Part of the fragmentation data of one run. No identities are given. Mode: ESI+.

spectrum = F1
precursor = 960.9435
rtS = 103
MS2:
107.031 (770)
272.845 (98)
309.166 (115)
403.923 (344)
420.812 (557)
433.042 (999)
478.470 (98)
489.706 (82)
591.056 (246)
630.854 (246)
723.037 (295)
731.571 (164)
741.363 (442)
780.877 (409)
795.483 (213)
896.519 (639)
901.077 (590)
915.840 (262)
923.121 (180)
940.860 (377)
956.978 (524)
957.982 (524)
958.974 (180)

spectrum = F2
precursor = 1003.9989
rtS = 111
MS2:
183.968 (147)
208.059 (412)
253.021 (55)
265.051 (321)
411.167 (412)
435.028 (55)
561.866 (358)
573.641 (266)
612.780 (174)
716.075 (358)
745.531 (348)
762.561 (220)
766.606 (220)
805.705 (247)
807.961 (220)
812.019 (46)
829.796 (192)
831.574 (385)
867.897 (192)
940.788 (348)
943.988 (999)
944.693 (312)
945.017 (266)
945.978 (312)
953.307 (46)
967.010 (147)
975.433 (293)

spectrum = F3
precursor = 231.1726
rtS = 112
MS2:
78.028 (244)
146.953 (283)
165.050 (417)
183.112 (771)
184.122 (236)
192.981 (299)
229.117 (999)
229.143 (110)
229.223 (409)
231.169 (464)

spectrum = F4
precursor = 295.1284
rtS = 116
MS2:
107.049 (456)
120.080 (434)
136.073 (467)
146.083 (423)
166.079 (489)
173.892 (76)
174.980 (478)
177.087 (434)
186.093 (337)
193.116 (315)
238.225 (358)
253.106 (337)
257.239 (337)
257.265 (293)
261.065 (358)
272.047 (402)
275.264 (369)
277.106 (282)
278.108 (489)
295.131 (999)

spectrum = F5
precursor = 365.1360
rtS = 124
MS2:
112.082 (483)
167.068 (322)
182.978 (516)
187.028 (505)
213.797 (54)
219.144 (430)
245.124 (537)
266.918 (408)
279.134 (290)
284.141 (430)
299.149 (430)
301.156 (419)
303.190 (408)
307.112 (301)
319.171 (269)
323.180 (677)
325.201 (311)
337.208 (473)
344.875 (548)
345.126 (398)
350.210 (204)
357.183 (204)
363.159 (279)
365.138 (999)

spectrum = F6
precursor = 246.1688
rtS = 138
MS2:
112.954 (624)
115.052 (277)
130.065 (680)
132.107 (485)
135.051 (610)
157.086 (638)
188.108 (624)
199.182 (361)
206.103 (444)
226.003 (458)
226.087 (555)
227.943 (874)
230.214 (472)
231.133 (389)
244.153 (624)
244.194 (389)
246.170 (999)

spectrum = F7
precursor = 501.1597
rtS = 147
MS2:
112.084 (133)
137.078 (141)
159.068 (121)
203.079 (124)
217.048 (121)
218.087 (115)
239.132 (88)
240.050 (94)
241.155 (159)
248.275 (144)
249.110 (115)
258.153 (103)
273.072 (118)
286.103 (133)
332.956 (94)
343.095 (133)
357.168 (156)
381.270 (71)
389.863 (133)
391.134 (121)
422.013 (82)
465.851 (130)
467.183 (106)
467.244 (88)
477.217 (156)
477.265 (130)
489.218 (174)
489.662 (77)
493.930 (195)
494.213 (85)
494.696 (141)
494.997 (171)
498.284 (100)
498.746 (106)
499.177 (97)
501.159 (999)

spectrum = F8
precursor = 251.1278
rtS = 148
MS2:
109.060 (223)
123.082 (171)
135.074 (160)
150.870 (91)
156.087 (251)
161.158 (34)
161.922 (263)
169.135 (228)
192.108 (228)
194.083 (103)
196.055 (354)
203.063 (280)
213.154 (205)
227.102 (154)
230.951 (177)
232.239 (80)
234.955 (285)
238.932 (268)
241.761 (91)
246.091 (68)
249.123 (257)
249.223 (245)
251.128 (999)

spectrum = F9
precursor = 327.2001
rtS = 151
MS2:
97.065 (255)
107.056 (550)
112.967 (520)
130.067 (500)
136.080 (398)
171.160 (489)
183.140 (438)
183.207 (255)
198.127 (438)
237.086 (632)
271.270 (418)
278.154 (398)
278.210 (245)
279.048 (530)
280.169 (347)
282.760 (754)
283.125 (367)
283.923 (296)
285.285 (398)
287.067 (245)
288.201 (469)
291.196 (285)
293.172 (398)
296.148 (367)
306.060 (245)
307.168 (449)
310.172 (224)
325.158 (540)
325.266 (357)
327.201 (999)

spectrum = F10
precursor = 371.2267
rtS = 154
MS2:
142.079 (301)
147.064 (274)
149.050 (205)
179.970 (260)
185.065 (89)
195.135 (308)
197.022 (315)
203.900 (34)
219.023 (301)
221.161 (274)
223.107 (226)
224.128 (308)
225.133 (226)
260.088 (329)
281.143 (370)
291.125 (397)
293.193 (253)
295.139 (287)
329.038 (294)
330.109 (301)
332.818 (417)
337.193 (329)
349.224 (226)
355.174 (226)
357.120 (267)
358.083 (267)
359.240 (164)
362.151 (294)
368.137 (253)
368.232 (274)
369.178 (301)
369.231 (267)
369.268 (219)
371.228 (999)

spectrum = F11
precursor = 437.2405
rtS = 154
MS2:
119.050 (642)
159.069 (981)
213.117 (625)
217.116 (785)
233.171 (999)
237.108 (642)
251.058 (696)
251.131 (821)
265.113 (535)
275.122 (785)
281.176 (482)
303.076 (696)
305.152 (803)
310.168 (642)
317.204 (589)
323.234 (482)
337.186 (517)
360.184 (928)
363.178 (642)
373.237 (714)
399.201 (946)
418.203 (928)
418.749 (821)
420.192 (750)
433.386 (839)
435.213 (981)

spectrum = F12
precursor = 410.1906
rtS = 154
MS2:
126.981 (961)
155.117 (961)
190.844 (845)
213.041 (827)
227.180 (596)
230.078 (692)
241.072 (942)
259.944 (423)
262.166 (596)
265.149 (384)
276.130 (827)
281.116 (980)
293.166 (634)
299.094 (845)
299.191 (807)
329.186 (346)
341.236 (788)
348.860 (845)
352.344 (538)
353.181 (461)
359.033 (423)
362.128 (769)
366.302 (769)
368.122 (653)
368.920 (999)
384.164 (807)
384.382 (346)
389.220 (500)
402.181 (961)
402.744 (788)
407.202 (653)
407.246 (500)
408.215 (749)

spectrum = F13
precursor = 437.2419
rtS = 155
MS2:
176.952 (661)
241.143 (538)
244.106 (476)
246.147 (615)
261.171 (630)
265.106 (584)
277.146 (430)
287.067 (892)
291.047 (753)
353.189 (461)
354.147 (860)
367.175 (384)
374.149 (492)
378.222 (599)
379.232 (507)
387.059 (584)
392.205 (799)
399.201 (768)
399.257 (753)
414.277 (569)
416.179 (507)
424.716 (814)
434.206 (430)
435.140 (476)
435.269 (430)
435.464 (999)

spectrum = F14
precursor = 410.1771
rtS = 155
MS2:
102.038 (457)
103.055 (779)
108.981 (745)
173.965 (660)
190.105 (694)
193.086 (643)
207.062 (559)
211.102 (593)
216.140 (796)
232.087 (542)
241.059 (728)
249.063 (880)
251.101 (677)
252.075 (491)
260.146 (542)
265.148 (694)
266.141 (643)
284.071 (728)
295.115 (593)
297.129 (593)
329.201 (745)
341.130 (847)
341.255 (457)
350.978 (508)
359.150 (643)
367.149 (474)
369.035 (474)
370.206 (576)
372.027 (610)
389.278 (830)
395.132 (593)
395.199 (999)
396.193 (880)
407.499 (762)
408.211 (745)

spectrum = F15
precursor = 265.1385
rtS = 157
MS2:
102.078 (401)
125.095 (299)
128.071 (418)
130.076 (487)
136.075 (341)
184.105 (495)
189.127 (307)
192.075 (324)
200.104 (384)
202.083 (401)
203.176 (341)
207.096 (282)
209.126 (393)
213.122 (316)
224.053 (452)
226.060 (350)
235.108 (435)
247.135 (290)
249.107 (239)
258.822 (230)
263.098 (418)
263.185 (307)
265.142 (999)

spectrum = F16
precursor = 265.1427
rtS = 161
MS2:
105.067 (448)
112.984 (353)
123.044 (456)
135.060 (405)
137.136 (379)
141.025 (310)
148.045 (482)
148.955 (362)
159.121 (344)
166.089 (456)
169.101 (491)
173.056 (844)
179.935 (422)
184.068 (413)
193.086 (336)
194.086 (344)
194.125 (319)
203.066 (448)
203.105 (439)
205.087 (422)
207.056 (319)
208.100 (413)
210.115 (396)
217.004 (344)
224.140 (456)
227.084 (396)
229.154 (431)
233.104 (551)
234.074 (362)
245.055 (379)
248.093 (405)
249.114 (379)
263.095 (327)
263.124 (327)
263.200 (362)
265.142 (999)

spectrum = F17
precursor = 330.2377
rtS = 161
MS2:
102.014 (333)
103.987 (325)
136.052 (310)
161.062 (356)
171.152 (410)
173.125 (364)
182.120 (426)
183.038 (387)
185.168 (225)
186.987 (217)
193.200 (217)
199.145 (929)
200.152 (217)
213.166 (480)
215.133 (333)
216.161 (287)
219.135 (271)
231.175 (387)
233.083 (356)
249.091 (302)
249.164 (248)
250.082 (318)
275.132 (302)
283.058 (256)
283.085 (372)
283.109 (271)
285.058 (232)
287.054 (240)
287.921 (279)
293.139 (310)
298.104 (387)
311.126 (279)
323.144 (333)
326.153 (318)
328.219 (364)
330.241 (999)

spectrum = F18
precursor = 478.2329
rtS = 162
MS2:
79.937 (260)
95.091 (250)
105.027 (350)
115.035 (479)
131.979 (320)
133.079 (510)
171.121 (340)
199.070 (440)
244.085 (400)
265.100 (300)
280.183 (290)
285.135 (340)
288.154 (440)
297.139 (360)
303.031 (420)
309.069 (430)
315.113 (350)
322.122 (469)
339.056 (340)
355.658 (430)
358.168 (400)
363.865 (420)
402.261 (340)
412.307 (260)
459.294 (390)
471.786 (250)
475.033 (440)
475.242 (360)
476.192 (420)
476.249 (420)
476.327 (390)
478.232 (999)

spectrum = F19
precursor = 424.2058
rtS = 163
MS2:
78.081 (375)
120.084 (297)
131.084 (242)
132.102 (343)
137.062 (375)
163.089 (336)
185.019 (515)
194.117 (336)
198.125 (304)
209.051 (351)
234.114 (375)
239.154 (375)
262.085 (265)
265.129 (336)
267.146 (289)
276.137 (250)
293.110 (999)
294.107 (273)
299.229 (258)
344.122 (328)
347.093 (320)
353.107 (250)
362.144 (367)
376.154 (258)
385.143 (359)
385.874 (351)
392.707 (382)
396.181 (453)
396.661 (507)
405.161 (304)
408.187 (258)
420.139 (258)
420.747 (476)
421.989 (476)
422.296 (336)
424.205 (554)

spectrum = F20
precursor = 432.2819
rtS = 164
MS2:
102.058 (505)
110.071 (564)
159.088 (564)
172.143 (588)
177.106 (447)
182.086 (694)
192.050 (787)
199.067 (482)
205.033 (588)
215.138 (717)
220.123 (588)
221.078 (470)
235.172 (540)
245.112 (611)
293.115 (517)
294.940 (364)
296.200 (540)
303.090 (411)
319.039 (423)
334.127 (423)
343.144 (388)
356.191 (611)
369.245 (376)
372.738 (423)
382.955 (552)
390.190 (435)
412.298 (540)
415.193 (611)
415.256 (964)
416.250 (552)
430.225 (658)
430.258 (752)
432.279 (999)

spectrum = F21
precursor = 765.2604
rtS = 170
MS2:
110.077 (405)
152.913 (353)
185.041 (310)
191.075 (327)
310.066 (319)
324.111 (422)
324.968 (310)
339.147 (370)
350.206 (336)
367.198 (422)
433.324 (327)
440.170 (456)
458.257 (319)
473.247 (336)
516.154 (431)
538.119 (319)
539.186 (301)
593.197 (310)
609.129 (319)
637.169 (327)
640.111 (388)
647.838 (293)
657.514 (310)
667.303 (284)
685.753 (379)
707.002 (551)
722.336 (456)
727.964 (474)
733.052 (474)
738.024 (405)
748.752 (456)
760.358 (448)
761.978 (482)
762.968 (310)
763.495 (319)
765.259 (999)

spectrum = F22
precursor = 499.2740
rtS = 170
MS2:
128.066 (619)
132.082 (577)
191.004 (619)
198.088 (633)
215.035 (717)
227.129 (689)
234.138 (619)
241.096 (675)
251.131 (563)
261.139 (731)
273.108 (745)
281.130 (619)
294.985 (591)
304.085 (689)
349.175 (633)
385.240 (591)
393.697 (745)
398.156 (689)
399.181 (563)
410.147 (999)
411.236 (549)
432.214 (661)
434.248 (689)
436.229 (633)
443.169 (563)
450.282 (605)
469.574 (717)
479.232 (591)
484.028 (591)
492.225 (900)
496.247 (703)
497.164 (689)
497.217 (563)
497.256 (605)
497.480 (731)
499.273 (577)

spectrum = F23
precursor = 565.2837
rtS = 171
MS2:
82.941 (176)
147.039 (189)
187.052 (154)
220.070 (216)
231.090 (180)
239.073 (233)
246.132 (176)
262.130 (229)
267.165 (180)
296.155 (189)
364.229 (224)
369.188 (176)
397.164 (251)
406.170 (238)
431.176 (189)
459.284 (176)
475.167 (202)
485.286 (198)
511.201 (176)
513.007 (233)
513.612 (264)
514.275 (202)
533.880 (172)
544.263 (194)
552.274 (185)
558.253 (242)
558.634 (286)
560.249 (189)
560.291 (264)
562.810 (260)
563.131 (158)
563.329 (154)
565.281 (999)

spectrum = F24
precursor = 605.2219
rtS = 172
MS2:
112.076 (157)
129.097 (127)
137.061 (118)
159.083 (124)
250.113 (169)
279.051 (118)
281.133 (121)
282.171 (109)
297.193 (118)
305.120 (109)
321.147 (124)
323.161 (139)
339.180 (148)
397.127 (115)
417.125 (124)
425.113 (130)
456.192 (157)
460.680 (127)
472.191 (157)
504.053 (145)
505.260 (109)
519.215 (157)
540.748 (148)
560.248 (112)
564.614 (163)
565.154 (130)
571.692 (127)
576.853 (154)
577.054 (145)
580.928 (157)
587.311 (112)
591.379 (136)
599.977 (184)
600.055 (145)
602.442 (199)
605.220 (999)

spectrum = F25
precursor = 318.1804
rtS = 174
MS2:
118.068 (275)
130.063 (409)
133.081 (275)
139.077 (401)
144.082 (330)
159.096 (283)
160.088 (378)
168.055 (291)
173.123 (346)
185.127 (338)
187.101 (322)
188.916 (315)
189.107 (440)
199.125 (268)
203.139 (425)
204.967 (283)
205.090 (299)
212.077 (385)
233.052 (362)
236.112 (440)
243.171 (346)
244.137 (275)
245.747 (275)
279.047 (433)
280.142 (299)
281.106 (322)
281.179 (307)
288.204 (401)
297.107 (338)
301.151 (511)
302.176 (299)
305.088 (354)
306.094 (268)
316.151 (378)
316.236 (299)
318.183 (999)

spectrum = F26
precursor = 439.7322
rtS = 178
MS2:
203.066 (784)
223.101 (722)
261.151 (799)
277.166 (876)
283.822 (768)
321.790 (799)
329.172 (753)
357.071 (830)
367.145 (799)
397.902 (845)
402.712 (830)
408.436 (768)
408.705 (891)
409.196 (845)
424.458 (845)
428.012 (799)
428.173 (738)
430.726 (722)
433.212 (707)
434.974 (968)
435.223 (999)
437.152 (845)

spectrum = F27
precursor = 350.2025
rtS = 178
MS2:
86.077 (999)
115.050 (533)
120.075 (716)
132.077 (516)
133.078 (516)
149.035 (533)
157.131 (666)
158.135 (566)
159.085 (583)
166.083 (682)
183.110 (766)
185.123 (549)
223.136 (899)
232.142 (699)
243.134 (549)
245.155 (666)
259.190 (616)
267.158 (599)
272.067 (866)
291.135 (516)
299.074 (533)
302.034 (500)
304.116 (516)
307.119 (383)
308.079 (949)
330.198 (549)
335.131 (400)
348.692 (616)
350.203 (699)

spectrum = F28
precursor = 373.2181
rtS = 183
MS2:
92.011 (454)
101.061 (373)
107.089 (363)
123.044 (414)
126.992 (383)
133.094 (515)
137.096 (414)
159.098 (555)
172.117 (484)
186.125 (343)
187.063 (454)
187.082 (414)
191.146 (525)
209.150 (474)
214.117 (363)
217.136 (696)
219.094 (313)
243.149 (313)
245.133 (999)
248.115 (383)
263.138 (444)
263.162 (535)
263.731 (282)
275.188 (303)
310.168 (282)
321.201 (353)
332.343 (293)
338.166 (626)
343.073 (494)
344.195 (504)
357.240 (353)
367.183 (504)
371.131 (343)

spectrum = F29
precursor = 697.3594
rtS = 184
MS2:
209.057 (156)
307.109 (199)
319.160 (160)
352.179 (183)
355.188 (160)
378.078 (207)
384.838 (156)
392.186 (168)
395.155 (144)
415.120 (168)
435.124 (144)
449.177 (160)
449.214 (164)
473.827 (172)
476.178 (195)
525.611 (168)
530.312 (285)
534.294 (207)
539.117 (180)
599.803 (180)
601.320 (187)
602.257 (254)
619.003 (219)
632.290 (180)
646.633 (172)
646.881 (199)
651.862 (172)
658.837 (156)
661.460 (242)
667.334 (148)
674.774 (172)
678.558 (195)
683.919 (176)
694.678 (164)
695.324 (160)
697.359 (999)

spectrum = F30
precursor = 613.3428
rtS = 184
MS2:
159.932 (145)
163.107 (173)
175.217 (126)
181.040 (151)
227.060 (145)
246.119 (126)
267.168 (126)
269.090 (135)
283.048 (135)
285.170 (132)
293.111 (151)
309.163 (138)
317.243 (151)
322.143 (176)
349.201 (166)
366.184 (126)
385.018 (129)
393.199 (132)
424.199 (148)
453.159 (201)
462.652 (129)
473.745 (176)
483.192 (148)
519.769 (138)
526.305 (201)
535.349 (176)
560.612 (141)
574.800 (129)
605.916 (135)
606.538 (151)
607.568 (151)
609.295 (145)
610.028 (138)
610.321 (198)
611.310 (302)
613.343 (999)

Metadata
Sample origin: Homo sapiens
Acquired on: maXis
Preparation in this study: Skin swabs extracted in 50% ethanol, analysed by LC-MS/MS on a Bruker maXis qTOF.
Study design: Skin swab samples were collected from 17 facial spots of one volunteer every day for 10 days to map the skin surface chemistry over time. Beauty products used by the subject were also analysed to relate skin molecules to product exposure.
Time: day 5
Material: facial skin swab
Study: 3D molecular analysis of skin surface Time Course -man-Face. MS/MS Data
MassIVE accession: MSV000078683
